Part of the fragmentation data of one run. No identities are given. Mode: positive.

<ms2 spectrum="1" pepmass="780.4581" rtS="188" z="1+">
<x>95.0493 99.0442 111.0441 113.0597 117.0911 125.0598 129.0545 131.0704 133.0860 137.0597 155.0703 173.0809 175.0965 177.1121 184.0733 199.0960 243.1228 287.1497</x>
<ab>38 252 180 40 38 81 74 106 1000 60 241 93 45 234 52 43 34 52</ab>
</ms2>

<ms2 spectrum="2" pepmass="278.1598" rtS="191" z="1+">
<x>104.9697 123.0784 156.1440 164.1853 165.0646 166.1545 172.1812 177.2222 191.1402 196.1034 202.1285 204.2371 205.8867 214.1297 217.2314 218.1518 219.1982 222.2115 233.1716 234.2297 236.2198 243.1338 246.2945 248.2558 250.1112 260.2509 261.1726 278.1621</x>
<ab>101 93 73 135 68 59 68 68 286 134 83 190 115 203 76 73 77 103 80 107 100 131 287 185 61 1000 406 508</ab>
</ms2>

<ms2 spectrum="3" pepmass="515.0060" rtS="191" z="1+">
<x>104.9924 186.9952 268.9984</x>
<ab>358 1000 521</ab>
</ms2>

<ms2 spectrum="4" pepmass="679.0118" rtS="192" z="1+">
<x>104.9924 186.9954 268.9987</x>
<ab>104 424 1000</ab>
</ms2>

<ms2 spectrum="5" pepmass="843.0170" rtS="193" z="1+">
<x>515.0392 597.0494 679.0548 761.0637</x>
<ab>225 60 1000 368</ab>
</ms2>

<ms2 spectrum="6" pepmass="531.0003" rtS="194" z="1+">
<x>104.9924 144.9848 186.9953 226.9877 268.9986 308.9904</x>
<ab>95 197 202 1000 230 32</ab>
</ms2>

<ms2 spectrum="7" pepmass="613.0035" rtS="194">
<x>104.9923 144.9848 186.9955 226.9877 268.9984 308.9910 355.0696 356.0670 357.0684 358.0674 390.9933</x>
<ab>45 73 134 1000 473 48 36 47 49 45 97</ab>
</ms2>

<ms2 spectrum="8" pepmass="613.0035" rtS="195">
<x>355.1615 356.1216 357.1220 358.1073 449.0403 531.0543 555.0395 569.0355</x>
<ab>68 65 100 42 47 124 397 1000</ab>
</ms2>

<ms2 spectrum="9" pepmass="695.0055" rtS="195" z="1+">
<x>407.1906 423.3092 487.1070 531.0938 607.2056 613.1841 635.4600 637.0605 650.2975 651.1052 677.4717 678.5551 686.3002</x>
<ab>38 31 57 217 37 149 67 545 100 1000 279 103 65</ab>
</ms2>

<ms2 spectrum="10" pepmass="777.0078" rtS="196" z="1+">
<x>213.0675 253.1747 265.1789 369.1651 415.3250 425.3401 427.4205 442.3274 455.3565 491.3311 496.4052 535.1056 560.0149 572.4587 576.4044 578.8257 631.3093 677.6018 692.9470 702.3766 703.4453 715.6796 717.4927 718.9781 732.8119 742.5428 758.8427 759.6476</x>
<ab>279 279 688 361 510 303 311 340 444 436 374 324 380 354 777 264 405 500 304 605 306 492 1000 511 642 454 345 677</ab>
</ms2>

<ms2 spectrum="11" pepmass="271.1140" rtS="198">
<x>123.0416 125.0209 128.9535 137.0573 140.1432 197.0782 271.1140</x>
<ab>98 41 1000 78 31 292 634</ab>
</ms2>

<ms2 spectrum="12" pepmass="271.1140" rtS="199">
<x>123.0828 125.0294 129.0251 137.0295 138.0862 171.1347 179.0822 183.0978 189.1490 197.0779 197.9182 211.2510 215.2110 225.2547 226.1621 227.2650 229.2640 235.2803 239.1373 243.1227 253.2748 254.0789 262.2043 264.1479</x>
<ab>92 190 50 401 49 167 90 45 49 1000 84 68 36 188 32 40 42 42 131 74 508 126 38 32</ab>
</ms2>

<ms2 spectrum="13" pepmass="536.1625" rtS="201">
<x>149.0449 167.0554 221.0841 223.0635 225.0425 239.0946 281.0511 299.0617 326.9650 341.0177 344.9762 355.0691 359.0285 415.0365</x>
<ab>564 171 99 94 46 68 560 1000 51 70 244 32 152 373</ab>
</ms2>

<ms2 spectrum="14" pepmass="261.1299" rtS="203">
<x>142.0630 155.1075 170.1731 172.0147 184.1872 188.1223 198.1956 201.1557 203.1871 205.2538 216.1989 219.1247 226.2105 229.2066 233.1620 243.1554 244.1606</x>
<ab>31 100 45 33 30 36 54 77 69 49 67 34 173 64 63 1000 271</ab>
</ms2>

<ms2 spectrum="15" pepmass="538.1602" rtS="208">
<x>149.0450 150.0445 151.0419 167.0555 169.0517 221.0844 223.0647 225.0585 239.0948 281.0513 282.0520 283.0486 299.0617 300.0625 301.0591 328.9626 341.0175 343.0157 344.9761 345.9738 346.9736 359.0296 360.0297 361.0260 415.0360 416.0371 417.0349 505.1052</x>
<ab>640 81 130 172 58 110 111 45 71 429 224 557 882 386 998 38 40 84 54 43 144 48 55 203 123 168 1000 238</ab>
</ms2>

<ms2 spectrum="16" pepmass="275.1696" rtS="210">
<x>59.0721 147.1564 156.9850 175.1875 177.2045 188.1194 191.0983 206.8249 213.1341 213.9898 215.1039 216.1480 219.2076 233.1842 237.0139 240.1346 243.2468 246.9818 257.1228 258.1774</x>
<ab>366 40 74 73 44 32 68 34 63 75 91 59 121 139 34 147 59 43 1000 434</ab>
</ms2>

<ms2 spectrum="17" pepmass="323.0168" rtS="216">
<x>151.1162 173.0544 177.1163 187.1888 189.1307 199.2463 203.1332 209.1831 210.1725 211.1234 212.1522 217.0206 221.2056 239.2472 248.1768 249.3021 259.3211 261.2913 263.1924 265.2041 267.2799 277.2759 279.2626 280.1962 281.1922 304.3499 305.2377 306.1991</x>
<ab>60 221 60 56 64 59 85 88 62 66 50 189 68 126 110 49 62 75 126 120 81 84 235 157 73 223 1000 163</ab>
</ms2>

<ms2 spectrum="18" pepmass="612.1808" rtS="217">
<x>149.0450 151.0418 167.0552 221.0845 222.0844 223.0808 239.0950 240.0957 241.0919 281.0511 283.0490 285.0101 286.0099 287.0074 299.0621 300.0624 301.0589 355.0704 356.0709 357.0679 402.9831 415.0354 416.0392 417.0354 420.9940 491.0558</x>
<ab>149 33 53 208 56 89 140 38 60 99 47 110 63 99 143 67 126 662 382 1000 100 38 31 136 59 59</ab>
</ms2>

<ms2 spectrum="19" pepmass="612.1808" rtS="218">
<x>221.1508 281.1725 283.0667 355.1049 356.1377 357.0974 371.1797 373.2464 579.1661 594.4259 595.3024</x>
<ab>43 48 34 533 351 1000 37 44 73 38 73</ab>
</ms2>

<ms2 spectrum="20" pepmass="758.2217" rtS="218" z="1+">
<x>149.0449 167.0556 221.0842 225.0429 239.0949 266.9989 281.0514 285.0099 299.0619 324.9863 326.9664 341.0181 342.9971 344.9762 355.0700 359.0287 415.0365</x>
<ab>789 288 347 351 260 31 564 261 1000 51 85 325 44 350 178 699 174</ab>
</ms2>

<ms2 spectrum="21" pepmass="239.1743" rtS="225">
<x>89.0336 123.1197 133.0376 151.0715 163.0209 166.0735 177.1876 181.0651 195.0854 207.1750 221.1264 222.1036</x>
<ab>245 76 1000 124 41 71 352 32 139 37 341 123</ab>
</ms2>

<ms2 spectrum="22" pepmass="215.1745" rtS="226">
<x>74.1061 99.0802 116.0896 123.0979 123.8959 127.1344 132.9912 138.1157 139.1737 153.1402 154.1678 155.1971 156.1226 157.0249 168.2192 169.0366 181.2180 182.2339 183.2088 185.2319 197.2035 198.1898</x>
<ab>899 178 281 226 33 101 31 701 68 45 56 114 1000 82 43 106 40 280 141 481 482 153</ab>
</ms2>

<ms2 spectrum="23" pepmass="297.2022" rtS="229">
<x>151.0728 165.0884 195.0988 213.1094 227.1251 265.1771 297.2032</x>
<ab>72 121 870 27 830 36 1000</ab>
</ms2>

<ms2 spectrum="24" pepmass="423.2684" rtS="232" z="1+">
<x>121.1352 123.0907 159.1310 196.9114 209.1491 237.2231 253.2019 265.3138 271.0240 277.2521 295.3155 301.2605 305.2770 329.2811 341.3619 345.3754 349.3195 360.0258 363.3685 365.2798 379.3402 387.3945 393.2829 399.8161 405.4012 406.2968 414.7342 415.4435</x>
<ab>79 55 40 39 51 38 152 85 62 51 56 39 110 148 41 69 52 44 165 107 91 87 74 51 489 112 1000 232</ab>
</ms2>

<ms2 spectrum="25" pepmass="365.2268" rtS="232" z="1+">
<x>106.9181 129.9204 151.0728 183.0987 185.9632 195.0989 203.0530 224.2382 227.1261 236.9717 285.3485 307.7420 329.2901</x>
<ab>210 159 1000 333 179 478 307 146 213 156 159 164 190</ab>
</ms2>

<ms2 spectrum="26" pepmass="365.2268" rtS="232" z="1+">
<x>151.0532 183.1149 185.0782 195.0914 197.2036 203.1262 211.1561 223.2267 227.1298 235.0533 237.0802 251.1900 252.0996 268.2006 277.1529 291.2464 293.1918 301.1493 302.1765 305.1104 307.1688 308.3031 333.2791 337.2080 345.9396 347.2215 348.1969 356.2190</x>
<ab>82 152 79 73 48 51 43 59 187 50 53 66 72 52 69 83 51 105 113 252 280 94 141 42 89 1000 192 94</ab>
</ms2>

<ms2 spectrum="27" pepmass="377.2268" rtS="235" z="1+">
<x>100.9750 115.0757 122.0407 134.9032 147.1854 151.0730 153.0874 165.0876 179.0797 181.0823 197.1141 227.7835 238.1325 257.1017 320.3752</x>
<ab>321 345 349 338 318 522 739 1000 368 999 663 348 350 545 375</ab>
</ms2>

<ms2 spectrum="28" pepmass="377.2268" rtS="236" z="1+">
<x>123.0861 184.0800 219.1417 227.1767 235.1569 239.2209 247.2805 250.1514 251.2218 259.2168 271.1723 279.1707 293.1703 302.0781 314.0994 315.1560 317.1881 319.1667 327.1401 329.2524 331.3143 332.8342 341.2490 342.2878 345.1524 359.2434 360.1850 368.7430</x>
<ab>68 87 68 140 63 172 136 68 315 61 72 61 171 97 60 96 149 196 94 75 57 100 248 101 693 1000 288 671</ab>
</ms2>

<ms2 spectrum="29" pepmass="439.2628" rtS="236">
<x>101.0102 128.0606 151.0726 163.0732 181.0835 183.0989 195.0986 223.1058 227.1245 239.1255 298.2458 311.0153 333.7773 343.1503 365.1868 375.1730 379.2005 383.1391</x>
<ab>61 54 294 163 96 227 1000 137 412 103 60 60 64 313 109 120 68 84</ab>
</ms2>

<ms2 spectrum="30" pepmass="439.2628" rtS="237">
<x>193.1627 209.1099 223.2149 239.1383 249.2228 251.2437 278.9714 281.1499 293.2804 295.2865 307.1768 309.2093 339.2301 345.3857 351.2837 363.2092 365.3392 375.1910 377.0779 379.3469 381.2988 382.1627 383.2371 395.0964 407.2460 409.2603 421.1849 422.3983</x>
<ab>54 45 42 86 33 53 36 41 35 30 71 33 45 34 76 105 75 1000 55 120 145 44 39 43 374 763 392 39</ab>
</ms2>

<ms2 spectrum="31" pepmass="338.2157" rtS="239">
<x>101.1352 122.1225 123.0839 141.1057 149.1064 155.1248 187.0780 199.0866 224.1627 236.0095 239.0623 251.2436 253.0450 254.1115 264.1693 268.1498 278.1948 279.3016 280.2018 289.1462 292.2857 293.1918 295.0793 302.2735 303.1632 306.1456 320.2191 321.2294</x>
<ab>97 142 185 72 62 64 85 96 67 79 131 59 91 177 61 59 97 173 214 68 87 119 70 122 242 177 1000 883</ab>
</ms2>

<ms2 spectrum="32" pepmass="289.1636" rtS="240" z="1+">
<x>107.0806 124.1493 138.0776 156.0373 172.2124 177.1669 187.0611 212.0796 213.0623 215.2123 221.1108 227.2222 229.0632 231.1035 232.2033 233.2797 242.2522 243.1720 244.9151 246.3094 253.2951 257.1751 261.0667 270.2159 271.1678 272.1505 273.1037 273.8712</x>
<ab>51 56 66 109 52 60 113 44 87 82 62 61 259 62 40 39 50 216 63 58 125 262 108 39 1000 634 44 91</ab>
</ms2>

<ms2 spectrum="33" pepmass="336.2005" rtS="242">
<x>97.0829 101.0472 111.0628 115.0060 121.1384 123.0628 137.0713 143.1130 157.1980 169.0536 173.0896 177.1148 197.1679 201.0957 217.0906 243.2193 251.2178 261.2098 283.2038 291.2440 300.3661 301.2417 318.2311 319.2046</x>
<ab>90 72 44 293 42 296 45 36 42 159 75 36 34 200 45 106 141 182 36 76 62 534 508 1000</ab>
</ms2>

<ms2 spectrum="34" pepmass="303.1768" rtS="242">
<x>117.0996 138.1224 149.1978 155.0949 162.1733 173.1704 183.1736 210.0791 215.0765 215.9245 217.2419 227.1856 229.1437 239.1496 240.2209 241.8116 243.1743 245.1955 249.2296 257.2880 258.1673 260.1713 267.2350 268.2952 271.2007 275.1411 285.2284 287.2045</x>
<ab>81 87 74 105 95 61 66 64 85 49 61 55 176 55 54 54 42 173 60 218 67 39 87 62 1000 136 831 88</ab>
</ms2>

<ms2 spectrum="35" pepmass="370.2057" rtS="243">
<x>89.0726 133.0873 177.1092 221.1280 265.1604 352.3310 353.2427</x>
<ab>38 66 147 53 209 61 1000</ab>
</ms2>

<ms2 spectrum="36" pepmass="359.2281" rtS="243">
<x>96.1147 104.9570 117.0548 123.0418 137.0574 139.0734 143.1181 151.0717 151.8624 165.0520 178.8045 179.0683 181.0833 181.1419 195.0991 197.0785 197.1139 200.0607 206.0130 211.0941 253.1050 255.1201 255.1518 271.1141 271.1511 285.1312 293.2730 327.1755</x>
<ab>42 35 38 1000 500 59 368 55 39 104 36 144 95 50 67 629 99 37 41 623 43 108 46 518 121 359 33 65</ab>
</ms2>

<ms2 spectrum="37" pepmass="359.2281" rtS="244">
<x>123.0266 137.0603 138.0937 143.1181 179.0905 181.1281 197.0831 199.0323 211.0734 217.1497 225.1976 227.1102 253.2615 255.1350 267.1576 268.9160 271.1249 285.1801 299.1833 301.2631 311.2348 312.2749 313.2365 317.1942 327.2773 341.2286 342.3096</x>
<ab>264 126 51 1000 72 51 223 64 268 94 36 94 32 70 39 38 652 355 63 36 35 32 73 34 80 383 151</ab>
</ms2>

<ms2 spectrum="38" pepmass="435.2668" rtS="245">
<x>98.9844 208.9531 210.9501 212.9461 261.0983 322.9167 329.1545</x>
<ab>1000 99 332 65 32 52 34</ab>
</ms2>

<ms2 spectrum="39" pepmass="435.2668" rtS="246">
<x>191.0150 210.9808 238.2460 251.1884 255.2060 287.7316 303.2594 320.9779 322.9494 323.8546 324.9268 325.9171 329.2334 347.1834 361.2326 375.2963 377.3536 382.3387 389.2766 390.3235 391.1817 394.3561 403.1990 407.3196 417.2909 418.2473 419.1372 426.8947</x>
<ab>47 103 44 51 54 44 45 394 1000 144 353 46 103 50 82 88 221 52 76 56 52 41 218 46 467 198 49 114</ab>
</ms2>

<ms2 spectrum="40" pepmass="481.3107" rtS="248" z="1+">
<x>123.0490 155.1236 157.1511 181.1458 193.2200 201.1476 215.0089 295.2632 329.2440 353.3109 367.3167 369.2483 371.1718 387.1881 393.2691 405.2101 407.2948 421.3419 422.4172 423.3477 437.4017 449.3960 462.3710 463.3507 464.3907 472.7932 473.5213 474.2540</x>
<ab>66 55 166 70 46 36 92 36 60 100 74 569 43 669 55 631 42 114 48 280 56 117 79 562 121 1000 58 42</ab>
</ms2>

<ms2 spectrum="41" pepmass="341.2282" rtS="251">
<x>195.0852 209.0540 267.1290 271.1125 271.7161 277.1949 309.1699 323.1693</x>
<ab>347 45 36 1000 35 108 57 33</ab>
</ms2>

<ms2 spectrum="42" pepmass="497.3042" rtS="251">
<x>151.0727 163.0726 165.0883 195.0987 207.0985 227.1251 239.1251 241.1405 271.1515</x>
<ab>241 323 163 1000 37 45 145 56 83</ab>
</ms2>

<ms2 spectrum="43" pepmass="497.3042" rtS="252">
<x>195.0706 227.0699 239.2062 271.1059 315.2348 421.2378 433.3174 439.3148 465.2861 479.3789 488.2195</x>
<ab>122 38 57 378 108 32 68 45 1000 40 64</ab>
</ms2>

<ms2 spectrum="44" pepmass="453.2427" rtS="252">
<x>151.0728 153.0884 163.0728 165.0885 183.0990 195.0989 197.1145 207.0988 227.1252 239.1253 271.1517 453.2485</x>
<ab>620 51 131 179 122 1000 55 56 381 468 149 138</ab>
</ms2>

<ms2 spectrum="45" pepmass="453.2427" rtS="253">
<x>151.1069 165.0713 195.0684 227.1339 239.1089 241.2678 271.1159 315.2157 389.2659 395.1137 421.2679 422.2921 435.3514 444.4703</x>
<ab>35 34 304 317 239 43 715 105 72 42 1000 30 120 167</ab>
</ms2>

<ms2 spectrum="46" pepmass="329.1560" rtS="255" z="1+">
<x>122.9595 137.0250 138.0974 139.1264 181.1058 183.0670 195.0824 197.0909 211.0594 237.1719 239.1241 253.0983 255.1360 256.0059 269.3036 311.2482</x>
<ab>132 241 32 32 155 221 167 417 43 42 94 52 1000 56 77 84</ab>
</ms2>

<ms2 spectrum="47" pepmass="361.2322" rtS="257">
<x>123.1003 137.1064 155.1367 181.1387 183.1655 195.1299 197.1103 199.1138 211.1881 213.0565 229.1127 249.1967 255.2288 269.1880 271.2040 273.2713 287.2197 298.3114 301.0404 303.1837 315.2926 316.2499 317.2048 325.0232 327.1616 329.2355 343.2060 344.2518</x>
<ab>121 102 137 97 103 130 154 90 209 348 277 101 314 221 209 183 795 119 125 78 110 202 146 98 91 352 1000 519</ab>
</ms2>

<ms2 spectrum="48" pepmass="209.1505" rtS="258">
<x>127.0729 139.0729 180.1246 209.1512</x>
<ab>57 1000 48 1000</ab>
</ms2>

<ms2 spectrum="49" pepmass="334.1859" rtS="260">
<x>97.0231 99.0738 113.0956 115.0989 120.9930 123.1291 131.0704 139.1419 141.1072 143.1517 149.0002 153.1586 155.1873 157.1163 169.1428 171.0972 173.1760 199.1178 207.2149 243.1202 257.2811 271.2086 288.3330 293.1277 299.2909 302.1154 316.3386 317.2164</x>
<ab>164 72 81 214 87 129 113 70 174 125 93 117 110 86 268 180 78 108 90 88 94 192 95 341 326 127 765 1000</ab>
</ms2>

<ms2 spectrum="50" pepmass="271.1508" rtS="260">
<x>113.0597 163.0726 165.0883 195.0987 197.1145 241.1406 271.1487</x>
<ab>33 277 880 1000 34 41 307</ab>
</ms2>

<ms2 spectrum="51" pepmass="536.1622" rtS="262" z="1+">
<x>149.0449 167.0554 221.0843 223.0636 225.0430 239.0945 281.0512 299.0619 326.9654 341.0179 344.9763 359.0289 415.0367</x>
<ab>479 148 95 104 35 59 563 1000 42 80 216 147 443</ab>
</ms2>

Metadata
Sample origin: Homo sapiens
Mass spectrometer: LTQ Orbitrap Velos
Treatment: mock infection (control)
Material: primary lung fibroblasts
Time: 12 h
Method: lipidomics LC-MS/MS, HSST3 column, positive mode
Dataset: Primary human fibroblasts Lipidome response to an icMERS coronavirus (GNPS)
